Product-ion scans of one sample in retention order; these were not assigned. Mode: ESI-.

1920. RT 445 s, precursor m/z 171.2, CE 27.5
Ion m/z: 75.0 75.9 86.8 95.0 97.0 99.0 108.9 109.9 116.0 124.3 125.0 126.0 127.0 128.1 137.1 140.2 140.8 150.0 152.1 153.1 154.0 156.7 171.0
I(rel): 9 9 10 14 16 17 20 18 10 22 15 71 250 23 8 7 11 15 21 186 56 14 999

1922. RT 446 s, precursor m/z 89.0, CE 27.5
Ion m/z: 88.0 89.0
I(rel): 55 999

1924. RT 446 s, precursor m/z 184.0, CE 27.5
Ion m/z: 89.0 95.0 96.9 100.8 101.9 108.9 110.7 113.1 121.1 123.9 126.1 137.0 139.0 139.8 141.0 149.1 150.9 154.1 155.4 156.2 165.0 166.0 166.8 167.8 169.0
I(rel): 252 110 22 211 53 140 69 33 28 43 40 94 796 259 147 29 65 52 111 45 999 250 146 58 28

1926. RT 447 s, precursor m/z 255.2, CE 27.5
Ion m/z: 210.9 214.4 222.1 233.4 236.2 236.9 237.8 244.8 245.9 246.9 255.0
I(rel): 147 68 58 164 118 999 118 61 380 68 497

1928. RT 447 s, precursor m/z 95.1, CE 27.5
Ion m/z: 94.2 94.9
I(rel): 205 999

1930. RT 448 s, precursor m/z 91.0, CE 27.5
Ion m/z: 59.0 70.9 88.9 90.8
I(rel): 67 65 46 999

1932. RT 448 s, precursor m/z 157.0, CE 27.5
Ion m/z: 56.9 99.1 110.9 112.8 129.0 138.0 139.0 140.9 157.0
I(rel): 10 6 13 126 17 30 102 6 999

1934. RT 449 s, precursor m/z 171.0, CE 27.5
Ion m/z: 70.7 97.1 99.9 109.0 113.0 125.1 126.0 127.0 143.2 150.9 152.1 153.2 154.2 171.1
I(rel): 19 9 18 17 7 44 12 188 12 18 64 51 13 999

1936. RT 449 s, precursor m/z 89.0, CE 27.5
Ion m/z: 70.8 89.0
I(rel): 12 999

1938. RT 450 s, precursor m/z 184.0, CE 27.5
Ion m/z: 68.9 70.8 88.9 95.0 95.8 97.0 101.0 109.1 111.0 113.3 115.0 118.9 121.1 124.0 125.1 125.9 135.9 136.9 139.1 140.1 140.8 150.9 155.1 156.9 165.1 166.1 167.1 168.1
I(rel): 236 63 498 95 84 113 193 134 182 52 26 105 79 31 37 167 41 26 999 321 41 66 70 48 986 105 43 199

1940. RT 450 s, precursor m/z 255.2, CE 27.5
Ion m/z: 113.0 167.1 179.2 193.0 207.9 210.1 211.1 213.1 221.9 227.0 232.2 233.7 235.7 236.9 237.7 238.4 244.7 245.8 246.5 255.1
I(rel): 37 33 36 50 20 35 116 68 40 68 64 34 183 999 122 120 219 118 78 343

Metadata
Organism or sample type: Rattus norvegicus
Acquired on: Thermo Q Exactive Orbitrap
Run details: method: negative mode, reversed phase C18-PFP; material: brain tissue; chromatography: Reversed phase; ACE Excel 2 C18-PFP (100 x 2.1mm, 2um)
Title: Cocaine administration and withdrawal
Accession: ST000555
